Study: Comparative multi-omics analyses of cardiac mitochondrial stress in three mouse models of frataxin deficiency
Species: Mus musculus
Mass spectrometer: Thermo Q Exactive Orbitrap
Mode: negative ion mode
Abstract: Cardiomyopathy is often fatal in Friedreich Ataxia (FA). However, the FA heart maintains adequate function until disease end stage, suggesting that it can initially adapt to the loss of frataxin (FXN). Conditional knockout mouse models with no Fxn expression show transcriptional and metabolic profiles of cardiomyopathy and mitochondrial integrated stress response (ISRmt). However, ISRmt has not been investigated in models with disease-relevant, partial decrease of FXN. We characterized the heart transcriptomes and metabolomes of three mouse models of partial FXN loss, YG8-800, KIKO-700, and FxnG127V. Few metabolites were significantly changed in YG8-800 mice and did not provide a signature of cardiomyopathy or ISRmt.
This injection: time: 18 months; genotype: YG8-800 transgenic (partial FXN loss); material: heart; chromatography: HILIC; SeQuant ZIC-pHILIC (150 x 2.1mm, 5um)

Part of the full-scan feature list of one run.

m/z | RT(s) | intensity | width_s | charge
195.906 | 499 | 3.4e4 | 14 | -
209.989 | 499 | 3.3e4 | 14 | -
210.932 | 499 | 3.3e4 | 16 | -
227.015 | 499 | 3.1e4 | 20 | -
109.029 | 499 | 3.0e4 | 96 | -
198.075 | 500 | 1.6e5 | 9 | -
258.083 | 500 | 4.9e4 | 10 | -
434.108 | 500 | 3.7e4 | 15 | -
117.069 | 500 | 3.2e4 | 10 | -
422.089 | 500 | 3.2e4 | 10 | -
116.972 | 501 | 2.3e5 | 48 | -
313.114 | 501 | 6.0e4 | 10 | -
253.093 | 501 | 4.9e4 | 10 | -
316.088 | 501 | 4.2e4 | 11 | -
289.070 | 501 | 3.9e4 | 9 | -
141.022 | 501 | 3.3e4 | 26 | -
168.078 | 501 | 3.2e4 | 11 | -
253.031 | 503 | 2.4e5 | 63 | -
283.029 | 503 | 1.4e5 | 86 | -
201.049 | 503 | 4.8e4 | 11 | -
283.088 | 503 | 2.8e4 | 14 | -
364.087 | 504 | 4.7e4 | 11 | -
184.073 | 505 | 1.1e5 | 10 | -
196.059 | 505 | 8.4e4 | 11 | -
159.077 | 505 | 8.4e4 | 9 | -
199.034 | 505 | 7.6e4 | 10 | -
256.068 | 505 | 5.0e4 | 10 | -
338.071 | 505 | 3.5e4 | 9 | -
281.249 | 505 | 2.9e4 | 60 | -
282.084 | 506 | 2.4e5 | 14 | -
203.104 | 506 | 5.5e4 | 11 | -
431.586 | 506 | 2.9e4 | 14 | -
129.970 | 506 | 2.9e4 | 104 | -
143.991 | 508 | 3.0e5 | 9 | -
121.944 | 508 | 4.6e4 | 26 | -
217.083 | 509 | 1.9e5 | 10 | -
119.947 | 509 | 1.3e5 | 24 | -
256.020 | 509 | 5.5e4 | 22 | -
101.981 | 509 | 4.6e4 | 25 | -
152.002 | 510 | 3.6e5 | 15 | -
187.038 | 510 | 6.1e4 | 11 | -
211.082 | 510 | 5.9e4 | 12 | -
271.042 | 510 | 3.4e4 | 19 | -
143.991 | 511 | 3.7e5 | 11 | -
222.135 | 511 | 2.5e5 | 14 | 1
235.954 | 511 | 1.4e5 | 22 | -
225.995 | 511 | 4.9e4 | 17 | -
228.084 | 511 | 2.9e4 | 10 | -
148.970 | 513 | 6.9e4 | 12 | -
273.076 | 513 | 6.5e4 | 16 | -
322.114 | 513 | 6.4e4 | 11 | -
214.057 | 513 | 4.9e4 | 11 | -
236.980 | 513 | 4.8e4 | 10 | -
162.940 | 513 | 3.3e4 | 10 | -
237.091 | 513 | 3.0e4 | 9 | -
204.000 | 514 | 6.5e4 | 15 | -
274.066 | 514 | 6.3e4 | 10 | -
286.003 | 514 | 4.4e4 | 15 | -
141.011 | 514 | 3.6e4 | 19 | -
147.963 | 514 | 3.4e4 | 12 | -
253.995 | 514 | 2.8e4 | 10 | -
189.088 | 515 | 2.7e5 | 14 | -
118.005 | 515 | 2.8e4 | 88 | -
149.061 | 515 | 2.8e4 | 48 | -
213.124 | 516 | 1.3e5 | 14 | -
89.046 | 516 | 1.2e5 | 10 | -
290.136 | 516 | 6.3e4 | 10 | -
273.146 | 516 | 3.1e4 | 10 | -
169.018 | 518 | 3.5e5 | 12 | -
263.117 | 518 | 6.9e4 | 12 | -
119.039 | 518 | 3.7e4 | 94 | -
210.038 | 519 | 3.2e5 | 9 | 1
320.062 | 519 | 1.5e5 | 11 | -
302.051 | 519 | 1.2e5 | 12 | -
185.994 | 519 | 7.7e4 | 9 | -
279.060 | 519 | 7.1e4 | 6 | -
150.001 | 519 | 5.9e4 | 105 | -
151.018 | 519 | 4.5e4 | 5 | -
292.042 | 519 | 4.4e4 | 10 | -
168.066 | 519 | 4.3e4 | 11 | -
270.047 | 519 | 3.7e4 | 7 | -
302.001 | 519 | 3.5e4 | 10 | -
280.069 | 520 | 2.1e5 | 10 | 1
150.017 | 520 | 4.7e4 | 6 | -
321.051 | 520 | 3.6e4 | 9 | -
195.044 | 521 | 2.2e5 | 9 | -
325.042 | 521 | 9.5e4 | 9 | -
236.992 | 521 | 3.5e4 | 33 | -
303.060 | 522 | 1.3e5 | 7 | -
89.046 | 522 | 7.5e4 | 7 | -
108.020 | 522 | 6.6e4 | 11 | -
149.046 | 522 | 4.5e4 | 15 | -
315.032 | 522 | 3.8e4 | 6 | -
141.022 | 522 | 3.7e4 | 60 | -
109.008 | 522 | 2.8e4 | 21 | -
125.900 | 522 | 2.7e4 | 21 | -
130.087 | 524 | 3.4e5 | 86 | -
92.975 | 524 | 2.8e5 | 276 | -
152.023 | 524 | 2.0e5 | 12 | -
141.011 | 524 | 4.0e4 | 36 | -
